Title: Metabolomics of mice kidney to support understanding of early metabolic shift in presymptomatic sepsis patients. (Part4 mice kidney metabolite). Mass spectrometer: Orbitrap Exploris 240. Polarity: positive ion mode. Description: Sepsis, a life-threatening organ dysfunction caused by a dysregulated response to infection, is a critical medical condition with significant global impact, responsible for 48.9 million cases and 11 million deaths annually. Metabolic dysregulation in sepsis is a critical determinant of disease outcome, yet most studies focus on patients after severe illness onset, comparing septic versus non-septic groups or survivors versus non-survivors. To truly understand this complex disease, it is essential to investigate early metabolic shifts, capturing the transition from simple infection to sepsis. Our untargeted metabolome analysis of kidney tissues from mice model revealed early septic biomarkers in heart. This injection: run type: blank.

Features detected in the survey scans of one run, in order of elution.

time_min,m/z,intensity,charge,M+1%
13.80,148.097,6.6e4,-,-
13.80,142.123,5.9e4,-,-
13.80,309.227,5.7e4,-,-
13.80,193.970,5.6e4,-,-
13.80,225.110,5.3e4,-,-
13.80,285.206,5.1e4,-,-
13.81,291.195,7.1e4,-,-
13.81,431.777,6.3e4,-,-
13.81,241.142,6.1e4,-,-
13.81,193.159,5.8e4,-,-
13.81,269.174,4.6e4,-,-
13.82,281.246,1.5e5,-,-
13.82,86.060,7.8e4,-,-
13.82,265.253,6.8e4,-,-
13.82,157.084,6.6e4,-,-
13.82,568.442,6.4e4,-,-
13.83,366.373,2.4e5,-,-
13.83,340.394,1.1e5,-,-
13.83,187.133,6.3e4,-,-
13.83,211.094,5.7e4,-,-
13.83,361.222,5.5e4,-,-
13.84,691.351,6.1e4,-,-
13.84,477.301,5.7e4,-,-
13.84,239.200,5.1e4,-,-
13.85,653.407,6.4e4,-,-
13.85,143.070,6.3e4,-,-
13.85,143.107,6.1e4,-,-
13.85,299.162,5.9e4,-,-
13.86,584.474,2.3e5,1,27
13.86,244.227,7.1e4,-,-
13.86,309.241,6.4e4,-,-
13.86,439.380,6.4e4,-,-
13.86,79.956,6.2e4,-,-
13.86,447.283,5.5e4,-,-
13.86,376.819,5.4e4,-,-
13.86,267.231,4.7e4,-,-
13.87,464.431,8.0e4,-,-
13.87,172.170,7.5e4,-,-
13.87,111.080,7.1e4,-,-
13.87,184.133,6.1e4,-,-
13.87,156.102,5.0e4,-,-
13.88,135.117,7.4e4,-,-
13.88,230.890,6.9e4,-,-
13.88,528.768,6.7e4,-,-
13.88,394.352,6.4e4,-,-
13.88,129.048,6.3e4,-,-
13.88,245.051,6.0e4,-,-
13.88,106.086,5.7e4,-,-
13.88,144.102,4.9e4,-,-
13.90,623.388,6.3e4,-,-
13.90,200.165,6.3e4,-,-
13.90,551.345,6.2e4,-,-
13.90,684.203,6.1e4,-,-
13.90,554.411,5.5e4,-,-
13.90,268.227,5.3e4,-,-
13.91,540.447,2.3e5,1,37
13.91,253.142,7.0e4,-,-
13.91,144.983,6.1e4,-,-
13.91,350.327,5.9e4,-,-
13.91,142.086,5.1e4,-,-
13.91,337.932,5.1e4,-,-
13.92,300.290,6.6e4,-,-
13.92,288.290,5.7e4,-,-
13.92,331.889,5.6e4,-,-
13.93,308.295,1.0e5,-,-
13.93,472.781,5.7e4,-,-
13.94,294.866,7.8e4,-,-
13.94,469.296,7.7e4,-,-
13.94,241.142,5.1e4,-,-
13.95,470.812,6.4e4,-,-
13.95,73.969,5.8e4,-,-
13.95,67.054,5.4e4,-,-
13.95,440.268,4.7e4,-,-
13.96,491.811,6.0e4,-,-
13.96,133.960,5.0e4,-,-
13.96,154.123,4.9e4,-,-
13.97,496.421,2.6e5,1,33
13.97,507.794,7.0e4,-,-
13.97,446.802,6.6e4,-,-
13.97,431.777,6.5e4,-,-
13.97,517.779,6.0e4,-,-
13.97,285.206,5.3e4,-,-
13.97,439.380,5.3e4,-,-
13.97,156.102,5.0e4,-,-
13.98,285.298,8.5e4,-,-
13.98,612.469,8.1e4,-,-
13.98,335.279,6.6e4,-,-
13.98,511.327,6.3e4,-,-
13.98,123.055,6.2e4,-,-
13.99,225.110,6.6e4,-,-
13.99,287.269,6.3e4,-,-
13.99,175.036,6.0e4,-,-
13.99,288.290,5.5e4,-,-
14.01,535.335,1.1e5,-,-
14.01,716.437,6.3e4,-,-
14.01,152.107,5.1e4,-,-
14.02,477.300,7.9e4,-,-
14.02,103.075,6.1e4,-,-
14.02,760.584,6.0e4,-,-
14.02,422.311,5.9e4,-,-
